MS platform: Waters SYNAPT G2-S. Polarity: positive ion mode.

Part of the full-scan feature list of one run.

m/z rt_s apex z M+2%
132.004 199 1.1e2 - -
199.997 200 2.2e2 - -
259.960 200 1.8e2 - -
140.952 200 1.4e2 - -
114.092 200 1.3e2 - -
285.279 200 1.2e2 - -
143.997 200 1.1e2 - -
234.950 201 2.2e2 - -
286.920 201 1.6e2 - -
295.194 201 1.6e2 - -
188.988 202 4.9e2 - -
234.936 202 1.6e2 - -
157.974 202 1.5e2 - -
225.131 202 1.5e2 - -
195.957 202 1.4e2 - -
174.901 202 1.2e2 - -
159.945 202 1.2e2 - -
380.224 203 1.4e2 - -
208.955 203 1.2e2 - -
216.100 203 1.2e2 - -
256.894 203 1.2e2 - -
291.942 203 1.1e2 - -
217.957 205 1.7e2 - -
129.979 205 1.6e2 - -
171.978 205 1.5e2 - -
132.976 205 1.2e2 - -
190.946 206 2.2e2 - -
172.153 206 1.8e2 - -
262.862 206 1.1e2 - -
139.051 206 1.1e2 - -
393.216 207 1.8e2 - -
336.866 207 1.2e2 - -
195.121 208 1.6e2 - -
208.986 208 1.4e2 - -
168.014 208 1.2e2 - -
181.929 208 1.1e2 - -
226.956 209 2.3e2 - -
162.937 209 1.9e2 - -
172.977 209 1.6e2 - -
268.911 209 1.6e2 - -
275.889 209 1.3e2 - -
238.892 209 1.2e2 - -
143.959 209 1.1e2 - -
178.908 211 1.7e2 - -
188.999 211 1.6e2 - -
102.970 211 1.5e2 - -
300.873 211 1.3e2 - -
195.969 211 1.2e2 - -
264.872 211 1.1e2 - -
233.099 212 1.9e2 - -
304.892 212 1.8e2 - -
269.918 212 1.7e2 - -
182.986 212 1.5e2 - -
217.860 212 1.2e2 - -
158.978 212 1.2e2 - -
301.140 214 1.7e2 - -
272.878 214 1.5e2 - -
235.170 214 1.5e2 - -
242.885 214 1.3e2 - -
196.003 214 1.2e2 - -
208.133 215 1.4e2 - -
158.971 216 2.0e2 - -
232.926 216 1.7e2 - -
221.162 216 1.7e2 - -
244.937 216 1.6e2 - -
268.914 216 1.5e2 - -
154.967 216 1.4e2 - -
203.940 216 1.3e2 - -
172.942 216 1.2e2 - -
256.899 216 1.2e2 - -
152.980 217 2.2e2 - -
391.283 217 1.7e2 - -
192.138 217 1.7e2 - -
167.020 217 1.4e2 - -
250.954 217 1.3e2 - -
235.168 218 1.7e2 - -
157.963 218 1.4e2 - -
248.968 218 1.3e2 - -
240.889 218 1.3e2 - -
258.150 219 1.8e2 - -
165.985 219 1.6e2 - -
223.907 219 1.3e2 - -
206.927 219 1.1e2 - -
247.892 220 1.8e2 - -
132.004 220 1.2e2 - -
288.922 220 1.1e2 - -
172.953 221 2.4e2 - -
224.926 221 1.5e2 - -
270.889 221 1.4e2 - -
156.890 221 1.4e2 - -
212.016 221 1.3e2 - -
218.939 221 1.1e2 - -
215.125 221 1.1e2 - -
296.906 223 2.1e2 - -
144.997 223 1.8e2 - -
112.053 223 1.5e2 - -
111.092 223 1.5e2 - -
231.898 223 1.5e2 - -
143.997 223 1.4e2 - -
208.958 223 1.2e2 - -
